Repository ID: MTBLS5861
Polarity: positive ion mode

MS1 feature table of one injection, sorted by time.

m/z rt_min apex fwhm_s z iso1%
187.098 3.93 4.1e5 9 1 18
145.123 3.93 2.1e5 7 - -
293.213 3.99 2.6e5 14 1 21
241.176 4.22 4.4e5 9 - -
242.178 4.22 2.0e5 7 - -
357.280 4.24 6.5e5 15 - -
358.285 4.30 5.6e5 10 1 18
379.298 4.45 3.9e5 9 1 27
367.250 4.73 2.4e5 22 - -
368.266 4.76 5.7e5 7 1 27
442.355 4.76 3.1e5 7 1 46
277.218 4.82 2.5e5 17 1 24
337.207 4.93 2.0e5 9 1 20
327.080 4.96 2.2e5 17 1 21
439.360 5.02 2.7e5 7 1 34
457.370 5.02 2.1e5 7 1 34
317.198 5.10 1.0e6 13 - -
155.072 5.10 8.8e5 10 - -
318.202 5.10 7.1e5 10 - -
493.352 5.10 7.0e5 15 - -
452.574 5.10 6.4e5 7 - -
436.302 5.10 5.9e5 8 1 24
261.135 5.10 5.8e5 8 1 21
317.228 5.10 5.7e5 8 - -
145.123 5.10 5.0e5 8 1 13
452.460 5.10 4.9e5 12 - -
317.248 5.10 4.7e5 8 1 17
452.483 5.10 4.1e5 12 1 46
317.270 5.10 3.8e5 8 1 10
317.351 5.10 3.7e5 5 - -
217.108 5.10 3.7e5 8 1 13
317.331 5.10 3.5e5 5 - -
156.074 5.10 3.4e5 8 - -
319.203 5.10 2.9e5 8 1 9
457.279 5.10 2.7e5 10 1 26
452.670 5.10 2.7e5 7 - -
89.060 5.10 2.5e5 8 - -
155.105 5.10 2.3e5 5 - -
455.332 5.10 2.0e5 10 - -
452.901 5.10 2.0e5 10 1 39
453.364 5.13 4.5e5 10 1 15
453.463 5.13 3.7e5 10 - -
452.382 5.16 1.0e6 8 1 49
452.532 5.16 5.9e5 10 1 9
452.357 5.16 5.8e5 12 - -
494.354 5.16 4.3e5 13 1 19
454.329 5.18 6.2e5 10 - -
452.326 5.21 1.0e6 15 - -
668.426 5.24 3.4e5 7 1 36
417.230 5.27 3.2e5 7 1 27
624.399 5.30 4.2e5 9 1 36
351.255 5.30 3.4e5 17 1 25
281.249 5.50 3.6e5 9 1 26
263.239 5.50 3.1e5 9 1 24
341.307 5.50 2.5e5 7 1 23
299.260 5.50 2.2e5 7 1 21
313.275 5.50 1.9e5 7 1 22
149.024 5.53 3.6e5 17 1 20
639.491 5.56 2.3e5 7 1 40
339.223 5.56 2.0e5 10 1 20
652.431 5.64 5.2e5 9 1 44
353.271 5.67 5.5e5 12 1 33
307.229 5.70 2.4e5 9 1 21
293.213 5.70 2.1e5 9 1 20
666.446 5.84 3.1e5 7 1 40
423.366 5.93 7.3e5 10 - -
441.376 5.93 5.7e5 9 1 42
424.368 5.93 4.9e5 9 1 19
680.462 5.93 2.3e5 9 1 40
405.354 5.93 2.2e5 9 1 32
339.219 5.99 4.6e5 7 1 27
593.280 5.99 4.4e5 9 1 41
426.264 6.05 2.2e5 7 1 23
424.345 6.19 3.0e5 9 1 45
439.360 6.19 2.4e5 7 1 35
313.276 6.22 3.9e5 14 1 25
537.286 6.22 3.4e5 10 1 29
555.296 6.22 2.4e5 7 1 28
440.280 6.30 5.6e5 15 1 29
449.269 6.30 4.6e5 9 1 28
423.365 6.30 4.1e5 10 1 45
422.269 6.30 4.1e5 14 1 25
568.343 6.30 2.4e5 9 1 35
535.273 6.33 2.1e5 9 1 39
379.334 6.36 2.3e5 10 1 26
521.348 6.39 7.4e5 9 1 39
502.332 6.39 3.4e5 7 1 30
520.405 6.39 2.7e5 7 1 20
309.244 6.39 2.6e5 12 1 23
520.345 6.45 9.6e5 14 - -
478.296 6.45 4.2e5 9 1 27
475.285 6.45 2.7e5 9 1 28
400.345 6.50 4.2e5 7 1 29
346.312 6.50 3.2e5 10 1 27
318.303 6.53 5.9e5 12 - -
313.275 6.53 3.0e5 9 1 24
319.306 6.53 3.0e5 9 1 16
469.296 6.56 6.3e5 9 1 38
377.271 6.56 2.4e5 9 1 25
353.271 6.59 4.2e5 9 1 26
286.276 6.62 2.6e5 15 1 21
426.360 6.65 4.4e5 8 1 31
495.311 6.65 2.8e5 10 - -
496.342 6.70 1.0e6 14 - -
478.333 6.70 6.0e5 8 1 39
496.404 6.70 5.2e5 7 1 19
282.282 6.70 5.0e5 12 - -
498.349 6.70 4.5e5 8 1 18
496.509 6.70 3.7e5 7 - -
496.486 6.70 3.4e5 8 - -
496.433 6.70 3.1e5 7 1 25
496.534 6.70 2.9e5 7 - -
300.291 6.70 2.8e5 10 1 23
283.284 6.70 2.6e5 10 1 13
518.325 6.70 2.2e5 8 1 33
454.297 6.76 6.9e5 10 1 42
497.346 6.76 6.8e5 12 - -
436.285 6.76 5.8e5 8 1 32
311.260 6.76 3.3e5 10 1 24
324.292 6.79 3.3e5 8 1 24
530.407 6.82 6.9e5 8 1 34
522.355 6.82 4.9e5 13 - -
504.348 6.82 4.0e5 8 1 33
522.394 6.82 3.8e5 8 1 18
511.392 6.82 3.4e5 8 1 31
522.421 6.82 3.2e5 10 1 18
528.396 6.82 2.8e5 8 - -
529.466 6.82 2.2e5 7 1 19
544.340 6.82 2.2e5 8 1 46
526.317 6.84 4.3e5 8 1 28
341.307 6.84 3.8e5 10 1 28
508.306 6.84 3.6e5 8 1 33
522.503 6.84 2.9e5 7 - -
565.317 6.84 2.3e5 8 1 31
487.356 6.87 6.6e5 8 1 41
523.361 6.87 6.2e5 10 1 48
302.308 6.87 5.3e5 12 - -
469.345 6.87 3.9e5 8 1 27
303.310 6.87 2.5e5 10 1 13
284.296 6.87 2.0e5 10 1 21
403.287 6.90 2.9e5 8 1 28
480.311 6.90 2.4e5 10 1 28
477.300 6.93 2.5e5 9 1 29
480.348 6.96 4.7e5 9 1 31
295.244 6.96 2.7e5 7 1 25
337.305 6.96 2.2e5 7 - -
387.292 6.96 2.0e5 7 1 28
337.277 6.99 8.3e5 12 - -
355.287 6.99 5.4e5 10 1 29
338.280 6.99 5.1e5 10 1 26
263.239 6.99 5.0e5 12 1 30
453.255 6.99 3.9e5 12 1 26
245.228 6.99 3.6e5 10 1 25
313.276 7.01 5.0e5 10 - -
438.300 7.04 4.5e5 9 1 25
297.281 7.04 3.4e5 9 1 28
330.302 7.04 3.2e5 7 1 24
367.284 7.04 2.3e5 7 1 23
300.293 7.10 7.1e5 12 - -
301.295 7.10 4.2e5 9 - -
464.316 7.16 4.4e5 7 1 28
428.376 7.16 4.3e5 9 1 32
497.327 7.16 3.3e5 9 1 27
326.308 7.21 4.1e5 9 1 29
346.334 7.21 3.7e5 9 1 25
313.275 7.27 2.2e5 10 1 22
525.379 7.33 6.7e5 9 1 34
506.363 7.33 3.2e5 9 1 29
284.296 7.33 2.3e5 9 1 22
524.437 7.33 2.0e5 7 - -
282.223 7.36 2.3e5 9 1 24
524.375 7.39 9.7e5 12 - -
339.293 7.39 7.1e5 12 - -
610.341 7.39 4.5e5 7 1 42
357.302 7.39 4.2e5 10 1 26
340.295 7.39 4.0e5 10 - -
310.312 7.39 2.5e5 10 1 23
265.254 7.39 2.0e5 10 1 20
482.328 7.41 6.4e5 10 1 40
464.317 7.41 4.8e5 9 1 29
550.390 7.41 3.2e5 10 1 32
583.496 7.41 2.8e5 9 1 40
330.339 7.50 3.4e5 9 1 24
433.288 7.50 2.3e5 9 1 31
557.450 7.56 2.7e5 14 1 38
676.331 7.62 5.0e5 9 1 52
466.333 7.65 6.8e5 9 1 47
589.414 7.65 3.2e5 12 1 38
284.296 7.65 2.8e5 9 1 24
341.307 7.67 4.2e5 7 1 25
468.346 7.67 2.5e5 9 1 24
328.323 7.73 4.5e5 10 1 30
667.566 7.73 3.3e5 9 1 46
369.354 7.73 3.0e5 10 1 29
559.475 7.73 1.9e5 29 1 40
177.055 7.82 2.1e5 9 - -
822.353 7.87 7.4e5 9 1 45
780.321 7.90 8.1e5 10 1 77
401.344 7.90 5.9e5 9 1 42
582.380 7.90 4.4e5 9 1 36
564.369 7.90 3.2e5 9 1 33
552.406 7.90 2.7e5 9 1 33
821.346 7.93 6.4e5 14 - -
793.493 7.96 3.8e5 9 1 54
149.024 7.96 2.0e5 10 - -
337.276 7.99 3.9e5 12 1 25
338.344 8.04 3.6e5 10 1 27
469.428 8.04 3.1e5 10 1 35
415.360 8.07 5.2e5 10 1 37
617.446 8.10 8.1e5 12 1 61
389.345 8.10 6.3e5 12 - -
427.360 8.10 6.0e5 9 1 45
450.397 8.10 4.3e5 9 1 39
390.347 8.10 2.9e5 9 1 19
364.360 8.13 2.5e5 10 1 29
596.396 8.13 2.4e5 7 1 34
538.426 8.13 1.9e5 9 1 36
494.364 8.16 5.1e5 9 1 32
864.437 8.16 2.3e5 7 1 56
496.379 8.19 4.8e5 9 1 30
429.376 8.22 6.8e5 10 - -
430.379 8.22 3.9e5 8 1 20
632.432 8.22 1.9e5 8 1 38
177.055 8.24 3.4e5 8 1 11
589.450 8.24 2.6e5 8 1 52
611.432 8.24 2.5e5 7 1 41
599.324 8.30 6.5e5 8 1 37
639.347 8.30 5.1e5 8 1 49
930.426 8.30 2.8e5 7 1 64
598.318 8.36 7.3e5 12 - -
450.397 8.36 5.6e5 12 1 38
524.508 8.38 7.0e5 12 - -
339.348 8.38 5.8e5 10 1 26
580.437 8.38 5.3e5 8 1 40
525.510 8.38 4.5e5 10 1 21
338.373 8.38 3.6e5 7 - -
784.538 8.38 2.8e5 10 1 44
338.394 8.38 2.5e5 8 - -
610.411 8.38 2.5e5 10 1 37
607.457 8.41 5.6e5 10 1 27
538.390 8.44 2.9e5 8 1 31
606.452 8.47 7.3e5 13 - -
538.522 8.47 6.4e5 5 - -
338.343 8.47 5.9e5 13 - -
821.525 8.50 5.3e5 19 1 61
385.276 8.50 4.9e5 8 1 38
618.480 8.50 2.6e5 8 1 43
536.507 8.50 2.3e5 10 1 41
366.141 8.50 2.1e5 8 1 17
645.546 8.50 2.0e5 8 1 32
646.479 8.52 7.0e5 15 1 56
645.488 8.52 5.9e5 7 - -
383.369 8.52 3.8e5 8 1 32
366.375 8.52 3.4e5 7 - -
798.560 8.55 1.0e6 12 1 68
478.429 8.55 6.3e5 12 1 48
540.530 8.55 5.8e5 10 1 19
418.379 8.55 5.4e5 10 1 22
538.587 8.55 5.1e5 10 1 42
538.616 8.55 3.9e5 8 1 29
556.533 8.55 3.2e5 10 1 37
538.726 8.55 2.9e5 7 1 15
306.281 8.55 2.9e5 10 1 23
539.671 8.55 2.3e5 5 - -
645.474 8.58 7.4e5 20 - -
538.561 8.58 5.3e5 10 1 54
538.532 8.58 4.9e5 10 - -
632.432 8.58 4.6e5 10 1 39
538.671 8.58 3.1e5 10 - -
417.376 8.61 7.6e5 15 - -
520.512 8.61 3.9e5 12 1 39
594.453 8.61 3.7e5 8 1 41
538.696 8.61 3.6e5 10 1 13
566.458 8.61 3.5e5 10 1 35
609.486 8.61 2.3e5 12 1 41
539.524 8.66 6.3e5 17 - -
397.386 8.66 5.8e5 10 1 44
431.354 8.66 2.2e5 8 1 31
524.410 8.66 2.0e5 8 1 31
552.539 8.72 9.6e5 17 - -
429.377 8.72 8.9e5 12 - -
430.380 8.72 6.2e5 8 1 32
812.571 8.72 5.8e5 12 1 54
1034.417 8.72 4.6e5 10 1 76
1075.444 8.72 2.2e5 8 1 72
429.408 8.72 2.0e5 5 - -
623.504 8.75 6.6e5 12 1 60
641.514 8.75 5.0e5 10 1 43
699.567 8.75 2.0e5 12 1 46
553.542 8.78 6.9e5 13 1 39
427.381 8.78 3.0e5 8 1 29
554.481 8.80 3.9e5 12 1 43
479.432 8.83 5.7e5 10 1 23
609.473 8.83 5.7e5 10 1 26
634.485 8.86 4.8e5 10 1 42
608.468 8.89 7.2e5 13 - -
478.427 8.89 6.7e5 17 - -
366.141 8.89 4.4e5 12 1 17
566.554 8.89 2.6e5 17 1 42
637.520 8.91 6.0e5 13 1 56
655.530 8.91 4.4e5 12 1 43
566.421 8.91 3.6e5 10 1 34
673.507 8.91 2.3e5 12 1 57
677.515 8.91 2.1e5 20 1 55
675.548 8.94 5.9e5 10 1 53
282.281 8.94 4.2e5 10 1 26
852.415 8.94 4.0e5 8 1 60
893.442 8.94 3.3e5 8 1 63
568.497 8.97 2.9e5 18 1 38
537.491 9.00 3.5e5 13 1 51
385.350 9.03 7.8e5 10 - -
411.365 9.03 5.6e5 8 1 41
386.353 9.03 5.2e5 8 1 18
575.507 9.03 4.6e5 13 1 44
445.408 9.06 6.5e5 13 - -
506.460 9.06 4.8e5 12 1 42
446.410 9.06 3.5e5 12 1 21
660.464 9.06 2.3e5 10 1 46
594.489 9.11 4.2e5 8 1 41
622.484 9.11 3.5e5 8 1 42
542.517 9.11 2.6e5 13 1 41
780.558 9.14 4.3e5 10 1 52
677.563 9.14 2.5e5 8 1 43
570.551 9.16 6.5e5 15 1 58
399.365 9.19 6.6e5 8 - -
721.588 9.19 4.2e5 12 1 46
400.368 9.19 3.5e5 8 1 16
650.481 9.22 8.4e5 12 1 59
510.464 9.22 5.8e5 12 1 27
509.471 9.22 5.6e5 7 - -
462.441 9.22 4.1e5 10 1 34
689.563 9.22 4.1e5 10 1 47
411.365 9.25 6.6e5 10 - -
412.368 9.25 3.5e5 10 1 19
679.544 9.28 8.2e5 10 1 58
538.523 9.28 6.8e5 17 - -
572.529 9.28 5.9e5 10 1 48
539.526 9.28 4.3e5 9 1 25
299.260 9.28 3.7e5 12 1 24
505.501 9.28 3.2e5 10 1 46
394.350 9.30 7.2e5 10 - -
509.458 9.30 7.1e5 17 - -
719.575 9.30 5.5e5 9 1 52
395.353 9.30 4.9e5 9 1 17
369.354 9.30 4.7e5 10 1 32
688.495 9.30 3.6e5 7 1 42
547.475 9.30 3.5e5 7 1 55
756.559 9.30 3.4e5 19 1 47
820.590 9.33 2.2e5 10 1 56
506.461 9.36 7.0e5 14 - -
507.463 9.36 4.4e5 12 1 21
664.506 9.39 1.1e6 8 - -
636.501 9.39 8.4e5 12 1 61
665.499 9.39 6.5e5 17 1 33
523.511 9.39 3.7e5 14 - -
551.507 9.39 2.0e5 15 1 42
523.538 9.39 2.0e5 10 1 27
523.619 9.39 1.9e5 8 - -
413.382 9.42 9.1e5 12 - -
556.535 9.42 8.9e5 12 - -
414.384 9.42 6.1e5 8 1 25
557.537 9.42 5.5e5 10 1 25
718.587 9.42 3.7e5 10 - -
413.413 9.42 2.0e5 8 - -
524.480 9.45 9.0e5 17 1 33
780.560 9.45 8.2e5 10 1 65
542.518 9.45 5.1e5 15 1 40
664.628 9.45 2.9e5 10 1 40
782.586 9.47 1.1e6 7 - -
783.579 9.47 8.1e5 10 1 40
577.523 9.47 5.1e5 12 1 47
693.558 9.47 3.0e5 13 1 42
552.538 9.47 2.8e5 15 1 39
310.312 9.47 2.4e5 10 1 23
523.478 9.50 1.0e6 23 - -
702.511 9.50 3.8e5 17 1 49
561.491 9.50 3.6e5 17 1 41
184.075 9.53 6.4e5 37 1 15
703.569 9.53 4.8e5 7 - -
703.651 9.53 4.6e5 8 1 33
703.622 9.53 4.4e5 7 - -
703.775 9.53 3.4e5 7 - -
603.465 9.53 3.4e5 10 1 41
703.749 9.53 2.8e5 8 - -
703.687 9.53 2.7e5 8 1 34
177.055 9.53 2.4e5 10 1 11
704.584 9.56 9.1e5 13 1 68
664.495 9.56 8.2e5 13 - -
698.560 9.56 2.8e5 10 1 48
706.543 9.56 2.1e5 10 1 42
492.481 9.56 2.0e5 10 1 38
782.571 9.58 6.2e5 17 - -
536.506 9.58 2.3e5 12 - -
572.529 9.61 6.3e5 10 1 55
554.518 9.61 2.8e5 12 1 38
740.658 9.64 4.1e5 10 1 19
738.692 9.64 3.0e5 7 - -
570.549 9.64 2.5e5 17 1 39
822.606 9.67 5.0e5 10 1 57
738.644 9.67 4.7e5 12 - -
